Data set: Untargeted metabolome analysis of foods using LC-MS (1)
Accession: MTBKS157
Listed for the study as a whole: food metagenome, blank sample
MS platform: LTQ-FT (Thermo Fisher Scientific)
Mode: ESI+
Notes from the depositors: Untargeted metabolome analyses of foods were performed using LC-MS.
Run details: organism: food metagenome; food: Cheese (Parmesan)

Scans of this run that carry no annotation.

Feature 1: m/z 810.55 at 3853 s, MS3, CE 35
261.2536 649
360.5279 824
421.3250 180
516.3046 373
517.7809 100
532.9512 111
565.6948 603
634.6187 633
651.4892 612
679.4792 893
680.4073 524
697.4145 905
698.5223 348
705.4908 511
731.6953 403
776.4728 1000
793.7167 199
794.5029 266

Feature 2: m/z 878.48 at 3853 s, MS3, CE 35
447.6952 1000
581.9306 685
593.9614 828
797.5609 576
819.2814 829

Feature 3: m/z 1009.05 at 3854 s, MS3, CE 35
406.3643 325
451.3989 267
552.2939 194
568.6316 156
791.0667 465
810.6018 373
923.2189 448
925.2589 231
932.7986 791
960.0604 1000
974.0198 400

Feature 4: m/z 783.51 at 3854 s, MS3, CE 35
226.1925 286
624.0895 521
679.7580 359
729.4758 394
733.4736 484
764.0898 1000
766.6229 316

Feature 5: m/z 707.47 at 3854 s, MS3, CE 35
460.1603 262
474.9446 213
500.7344 744
522.0739 473
544.0841 543
569.8077 607
628.0598 373
632.9875 404
652.8942 134
657.6483 197
667.5829 210
673.3660 779
676.2137 562
684.0211 583
689.5483 1000
691.3303 516
696.4524 665
697.1008 263

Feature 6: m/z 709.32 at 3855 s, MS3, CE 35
522.0786 97
550.5264 273
556.3798 111
604.7963 125
608.1732 173
621.4605 85
637.1784 97
639.6102 89
640.2673 170
653.7045 68
656.8847 115
684.5716 372
689.8409 84
693.2951 339
694.0141 1000
694.6152 644
696.8146 396
698.4067 484

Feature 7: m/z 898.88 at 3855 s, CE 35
794.8979 203
806.6471 186
809.9565 441
810.6550 931
811.5504 379
818.5152 173
835.2959 381
846.0246 182
862.8328 547
864.8632 768
869.4373 531
874.9338 302
878.8240 353
881.3013 1000
882.5048 182
883.1190 360
884.9286 339
886.7991 173

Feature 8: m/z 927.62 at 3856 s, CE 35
760.9645 253
807.7197 470
810.5604 1000
811.7152 336
818.7929 378
864.4734 357
878.5834 273
880.4301 646
884.1875 284
888.7827 311
892.4844 959
896.2224 436
899.1746 643
906.3302 301
908.8089 349
909.6744 363
911.1130 354
915.0206 402

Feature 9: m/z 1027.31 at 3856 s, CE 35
803.1713 354
810.5758 884
811.6364 474
835.0857 349
837.3435 352
932.5813 569
946.1385 328
960.4817 703
962.5049 878
981.8916 441
982.9730 492
985.3167 384
989.5946 448
1001.1608 561
1006.5723 854
1008.5322 465
1009.1519 1000
1011.9198 761

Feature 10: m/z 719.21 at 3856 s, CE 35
406.0327 177
550.3085 81
675.8939 99
691.6604 106
696.2485 113
698.1298 48
703.2744 61
704.3797 126
705.5490 194
706.3111 160
707.4933 1000
709.2783 686

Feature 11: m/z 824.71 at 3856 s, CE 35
405.7921 143
643.4496 127
667.7405 162
692.6047 120
713.5409 198
734.4935 257
778.1022 158
778.8482 132
792.4106 162
797.9647 120
799.4178 233
803.5568 182
807.9941 122
809.0976 149
810.4744 1000
811.3920 556
812.2500 284
813.3107 237

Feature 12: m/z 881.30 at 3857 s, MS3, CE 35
756.9543 1000
859.6342 902

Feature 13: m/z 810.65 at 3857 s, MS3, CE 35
260.9225 119
474.2040 285
499.4594 234
516.3285 1000
517.4271 129
521.5985 80
619.5345 104
634.6258 174
651.7359 217
662.4301 196
664.8588 86
679.4518 371
697.5384 665
698.6497 130
748.5749 82
775.5618 141
792.3159 138
793.6465 532

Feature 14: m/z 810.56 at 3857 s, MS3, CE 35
244.0187 145
261.1060 158
303.1528 99
384.5525 134
483.3755 115
516.2368 156
522.7955 111
533.3945 95
559.6144 137
637.4434 261
661.4162 102
662.2237 128
697.6096 775
719.4108 121
776.3890 117
792.7838 338
793.5836 1000
794.7944 132

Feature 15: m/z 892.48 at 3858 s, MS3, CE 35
421.2818 58
854.9507 1000
864.1495 121

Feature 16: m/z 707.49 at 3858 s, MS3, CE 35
349.7143 157
471.4794 125
500.3315 164
522.1470 340
587.6628 426
593.4399 582
628.1635 152
644.8018 418
652.9626 227
664.7111 831
673.3047 1000
675.2092 275
685.5336 117
689.3092 478
692.3306 262
693.5035 863
696.3265 216
698.3086 360

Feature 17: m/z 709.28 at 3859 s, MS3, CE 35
219.1871 164
242.1439 94
416.9131 151
522.0171 482
522.7694 335
555.0943 470
610.1370 985
637.5059 181
642.4307 650
668.4689 478
683.6951 489
691.8002 561
694.9777 1000
700.6105 160

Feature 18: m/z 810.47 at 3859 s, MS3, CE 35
275.1273 196
353.8609 323
377.3555 238
488.9209 369
499.3312 730
502.3876 311
508.4095 651
516.4233 985
517.3820 181
545.1285 476
592.6399 544
634.5011 190
661.9398 601
679.6259 378
697.3249 1000
765.4008 220
768.5984 224
793.3774 853

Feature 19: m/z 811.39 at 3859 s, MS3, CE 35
405.7810 322
473.4774 75
474.2968 123
488.4021 244
516.3568 1000
517.4124 195
523.4673 139
532.8032 131
638.6739 266
651.4352 169
662.4775 181
663.1622 215
679.4477 630
697.5665 974
698.7162 253
722.5401 86
792.5698 804
793.5085 509

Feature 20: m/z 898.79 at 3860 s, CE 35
701.4839 180
770.2257 136
794.0117 137
810.4888 1000
811.4762 342
831.0339 218
835.3047 259
843.3469 200
859.8635 158
862.2913 225
864.4128 385
870.3627 141
874.6434 168
878.3571 193
880.7949 260
881.6198 294
882.7381 322
883.5947 151

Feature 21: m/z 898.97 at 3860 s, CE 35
739.3758 200
769.0081 204
809.8862 271
810.5803 1000
811.5784 561
812.6820 204
830.9835 230
835.1464 454
843.1089 307
859.3630 264
861.7454 323
864.6458 536
869.4853 279
874.2347 270
878.9651 296
881.1216 929
882.9275 309
887.8956 185

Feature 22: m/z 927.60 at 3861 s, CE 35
716.1010 236
735.4863 223
810.6103 687
811.6203 387
818.6752 455
848.1047 297
859.3640 409
860.3808 365
864.2322 266
870.8261 229
880.4440 888
890.8846 253
903.2439 1000
908.6306 345
909.3226 285
910.7702 270
913.1708 309
914.3846 747

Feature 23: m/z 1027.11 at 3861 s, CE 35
810.5883 459
811.6339 226
909.4943 167
923.6028 286
924.7452 182
932.4387 236
945.4786 175
960.5713 188
962.6403 276
981.8713 201
985.4302 337
992.4799 208
994.5436 187
1001.4563 439
1002.4377 245
1006.4531 345
1009.0128 1000
1011.6660 227

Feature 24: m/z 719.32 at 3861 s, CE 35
405.8340 42
550.5443 79
616.2737 77
630.1708 42
644.1653 63
664.6514 52
691.5152 61
694.3181 73
696.1984 171
698.0955 55
704.0127 91
705.3996 247
707.2783 1000
708.0259 69
709.3516 620

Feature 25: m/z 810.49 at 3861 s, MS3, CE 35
322.6404 196
374.1550 524
434.1995 185
488.0484 118
516.4439 949
523.3871 118
527.3091 215
534.4545 219
563.2264 412
634.2357 534
652.0981 297
662.4706 324
679.8893 967
696.4479 277
697.5014 803
732.5539 158
776.2266 138
793.5009 1000

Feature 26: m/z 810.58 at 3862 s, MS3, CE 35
260.9703 281
402.4356 159
473.3695 117
499.4761 337
516.2996 1000
517.1882 196
518.1103 226
534.6549 161
634.7324 131
645.3315 209
662.3757 392
663.6370 166
697.7055 414
698.7065 123
722.3085 142
751.4264 253
792.6016 391
793.5390 471

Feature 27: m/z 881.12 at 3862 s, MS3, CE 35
255.9218 124
632.0588 200
746.2604 54
812.8113 789
854.1721 907
871.9483 1000

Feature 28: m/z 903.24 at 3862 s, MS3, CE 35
569.8906 154
881.5853 1000
894.3483 184

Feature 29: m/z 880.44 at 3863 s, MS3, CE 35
807.4384 1000

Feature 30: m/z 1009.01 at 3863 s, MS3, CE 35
302.9467 191
515.5579 113
716.9155 114
729.6981 264
767.7910 201
831.5046 85
890.9634 644
916.7188 78
924.4949 202
956.1484 62
975.8140 1000

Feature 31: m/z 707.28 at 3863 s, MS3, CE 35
522.3203 217
524.5880 315
545.9498 516
572.6943 360
582.8242 279
588.4169 239
593.7289 340
596.6253 346
619.3882 1000
655.2884 540
668.6730 199
675.1931 206
679.0300 389
685.8901 504
691.6162 980
692.8342 505
696.4944 661
698.4458 503

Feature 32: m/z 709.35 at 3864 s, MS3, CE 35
388.7532 337
482.5079 207
508.7842 327
554.4308 177
585.8710 232
602.1909 625
624.6956 553
632.4084 209
635.1459 255
638.3552 352
644.3215 190
646.2712 238
667.6050 234
668.5460 229
684.8046 933
695.0588 1000
696.5297 198
698.3307 608

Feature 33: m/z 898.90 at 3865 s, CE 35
710.3329 221
760.2836 160
768.5563 255
804.1290 180
805.5561 172
810.0193 198
810.6744 508
811.5306 544
837.4473 156
843.6104 470
859.8632 155
864.8141 230
869.5718 514
874.9324 326
881.1011 207
882.9258 1000
883.9168 179
886.5247 193

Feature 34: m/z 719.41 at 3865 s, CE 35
406.2142 109
550.5178 75
671.1463 75
694.3489 169
696.9033 76
698.6114 85
703.5445 85
704.1845 90
705.5159 181
706.6324 154
707.4598 643
709.1860 1000
709.8715 150
710.5563 81

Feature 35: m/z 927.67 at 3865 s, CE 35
739.5760 352
790.2315 416
809.7519 311
810.7278 942
811.8254 302
859.7262 315
871.7687 276
880.2144 1000
881.1085 298
882.9991 542
887.8480 471
893.0910 362
899.1671 321
903.0024 872
905.8362 292
908.7881 614
911.5848 367
913.2866 283

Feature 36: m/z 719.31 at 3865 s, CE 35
406.0485 156
550.6575 135
636.6584 90
676.1304 120
694.5859 268
695.3007 114
696.8574 196
702.1075 92
703.8817 103
704.9337 154
706.2194 268
707.2800 1000
707.8911 592
709.2359 995
710.2953 92

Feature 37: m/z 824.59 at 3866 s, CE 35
406.0522 315
703.2314 102
739.5565 147
743.1751 163
747.3401 138
755.8403 161
760.4993 104
778.3165 467
792.5934 233
794.7015 101
796.3815 158
799.5696 312
804.7053 190
805.4286 302
809.9654 246
810.6191 1000
811.6749 850
812.9974 131

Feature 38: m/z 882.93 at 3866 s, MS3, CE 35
270.5629 95
332.2071 112
456.0593 112
532.4913 194
639.7620 1000
719.7307 240
766.6660 148
810.5325 313
865.3272 400

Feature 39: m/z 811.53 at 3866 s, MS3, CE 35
261.3211 556
434.4689 793
499.6175 199
516.0604 798
516.7110 199
551.4148 602
605.0441 826
647.7310 401
662.3185 530
664.0369 436
697.4791 1000
698.3777 570
778.5305 311
793.7491 439

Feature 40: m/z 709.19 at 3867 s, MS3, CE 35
341.3981 208
517.7633 232
526.4276 469
582.9694 158
600.8290 435
625.0191 240
650.8740 324
653.6725 128
664.8726 1000
665.6062 562
668.5361 302
677.9249 553
691.3828 159
692.2715 146
695.5608 473
698.4394 422
700.9239 233
704.2094 153

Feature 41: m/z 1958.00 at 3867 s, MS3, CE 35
1819.7502 145
1835.2278 102
1862.0303 126
1887.5178 84
1889.3108 70
1914.9653 103
1919.3662 84
1922.9136 577
1927.3596 344
1931.4121 57
1937.3789 132
1938.6497 452
1940.7737 330
1946.9426 1000
1950.8694 131
1952.7710 373
1955.2639 78
1956.1448 278

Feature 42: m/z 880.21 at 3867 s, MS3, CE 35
380.3393 216
506.9821 78
583.8300 347
624.8852 88
778.3066 878
795.0583 243
809.5488 248
848.5201 196
859.7209 1000

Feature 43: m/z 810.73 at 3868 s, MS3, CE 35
261.1512 432
495.6057 295
499.6207 304
516.3116 1000
552.0942 325
617.4726 376
618.4808 366
634.3066 322
635.1556 206
637.6041 225
662.6772 210
663.7211 309
697.2684 625
698.7123 563
764.8166 293
775.5513 559
793.4665 811
796.4886 784

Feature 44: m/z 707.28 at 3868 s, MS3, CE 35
386.6129 196
459.4151 214
511.8588 828
546.1910 457
573.1509 282
595.5050 382
615.7427 348
649.8596 185
650.8002 218
664.2646 152
665.1185 349
667.0390 370
669.7791 181
674.2702 303
686.4154 756
689.1619 269
696.0408 701
697.5518 1000

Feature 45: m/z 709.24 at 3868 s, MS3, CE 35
240.1557 43
315.4316 69
451.8439 235
517.7111 109
522.1106 50
526.5724 299
536.5019 89
631.5146 367
650.2413 201
653.7534 122
658.9985 586
667.5872 144
668.7650 178
682.0399 430
692.3044 1000
697.2437 535
698.4849 771
700.2160 484

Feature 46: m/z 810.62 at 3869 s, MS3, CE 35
360.1710 204
499.5702 189
516.4647 1000
517.5833 135
532.8661 208
634.5734 133
635.6096 148
648.8839 427
651.4224 422
662.5594 241
669.9842 166
679.7888 328
697.4782 999
713.5925 163
775.7156 190
793.1769 291
793.8589 278
798.7645 145

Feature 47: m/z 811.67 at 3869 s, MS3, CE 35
261.2411 375
360.2169 174
474.1976 115
482.1225 194
500.4464 347
515.5734 151
617.6725 1000
662.9808 102
680.0743 184
699.8955 284
759.9815 643
766.5604 410
793.7392 88
795.0024 339
795.7365 226

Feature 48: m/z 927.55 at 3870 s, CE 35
760.1908 173
790.2587 299
810.5599 1000
811.5443 310
818.7339 247
860.0305 286
878.5089 165
880.5027 521
881.3968 377
888.8665 194
890.6826 177
892.6038 417
899.0068 269
902.8484 786
908.3404 369
908.9550 424
913.6107 443
914.4127 172

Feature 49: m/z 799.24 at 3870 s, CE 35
405.8530 660
588.0976 279
668.7226 353
701.5552 240
713.5352 307
739.3502 323
745.3926 554
760.2063 312
762.8068 226
766.7623 276
777.9481 249
778.9963 1000
779.6491 399
781.5104 467
784.4225 320
785.2217 561
786.9669 554
788.1332 250

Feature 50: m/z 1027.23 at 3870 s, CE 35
810.5959 733
923.6674 848
953.4573 425
954.5170 232
960.7134 313
971.4275 443
981.7014 276
985.3713 378
989.6658 337
992.3815 296
993.2378 325
1000.5780 344
1001.5845 619
1003.9680 334
1006.7195 506
1008.8064 1000
1009.5568 276
1011.3372 341

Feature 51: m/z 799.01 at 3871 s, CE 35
405.9730 876
667.6339 389
713.5706 471
739.2271 603
745.5206 695
759.8882 649
762.3776 412
768.9130 1000
771.1410 841
772.4319 381
777.4044 418
778.4495 499
779.3743 760
781.3947 810
783.3943 919
784.8324 989
785.6478 391
787.9874 556

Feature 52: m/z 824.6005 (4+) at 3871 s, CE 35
810.5745 708
811.4985 275
858.8395 369
899.0312 562
899.7877 246
911.3994 281
928.1738 269
944.1054 1000
944.7674 507
949.6321 230
1896.4293 264
1920.0168 274
1961.8845 573
1968.0248 778
1972.7181 453
1983.7308 859
1992.0050 983
1994.3055 237

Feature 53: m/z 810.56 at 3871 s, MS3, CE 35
260.7825 158
360.1443 143
420.1894 275
434.3005 101
451.6702 238
499.4431 245
516.2733 689
517.5137 63
618.3370 239
620.3674 272
697.5462 1000
727.4136 265
748.3288 317
751.4730 236
792.4598 74
793.8268 103

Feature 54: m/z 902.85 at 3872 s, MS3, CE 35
460.5775 70
553.0695 226
724.7264 199
745.0456 261
774.3272 58
777.7098 389
787.0143 96
791.9977 601
813.2995 277
814.3671 382
815.4156 343
859.5319 184
861.9050 100
865.7563 692
876.3358 507
879.0379 992
881.5666 1000

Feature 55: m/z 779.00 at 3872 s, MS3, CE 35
436.4136 608
716.4140 1000

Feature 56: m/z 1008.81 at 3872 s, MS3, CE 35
343.1165 165
566.8723 215
667.5039 193
735.6578 187
787.8075 117
794.6929 179
810.4637 487
811.4178 143
813.7496 775
855.2692 790
863.6373 355
871.8364 447
909.1407 361
914.4309 862
923.7511 245
936.4961 363
963.8119 1000
979.3882 407

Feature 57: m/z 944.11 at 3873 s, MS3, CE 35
574.1450 469
716.0712 142
746.5735 168
760.1688 311
777.5823 164
778.7679 118
802.6633 403
845.7963 924
851.6920 196
861.6844 227
871.8748 321
892.6125 1000
898.3401 526
911.4990 308
913.6347 205
924.9365 144
925.6587 191
931.5279 249

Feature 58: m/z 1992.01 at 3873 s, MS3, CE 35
1708.4517 997
1846.6589 188
1869.9492 570
1878.3994 431
1880.2737 156
1908.7146 593
1918.8704 235
1932.5735 228
1937.5095 224
1949.6482 250
1959.6335 295
1968.0198 223
1970.4084 401
1972.0371 1000
1973.1309 349
1975.2446 234
1986.8435 209
1989.1167 779

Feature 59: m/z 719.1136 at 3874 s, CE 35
406.0748 216
550.4778 67
683.8808 76
687.8348 60
693.0010 113
694.9034 129
696.2830 138
697.2907 61
702.4523 81
704.7355 100
705.4875 307
706.8775 243
707.4924 1000
708.4149 232
709.3475 610

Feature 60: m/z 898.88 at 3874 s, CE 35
405.9719 261
701.7290 185
770.4767 247
794.0556 188
810.5997 1000
811.4958 233
830.7637 240
835.2441 425
857.4029 269
861.7559 240
864.6143 562
865.5225 346
868.9075 278
870.1931 283
874.5950 330
880.9016 329
881.8144 282
883.0803 632
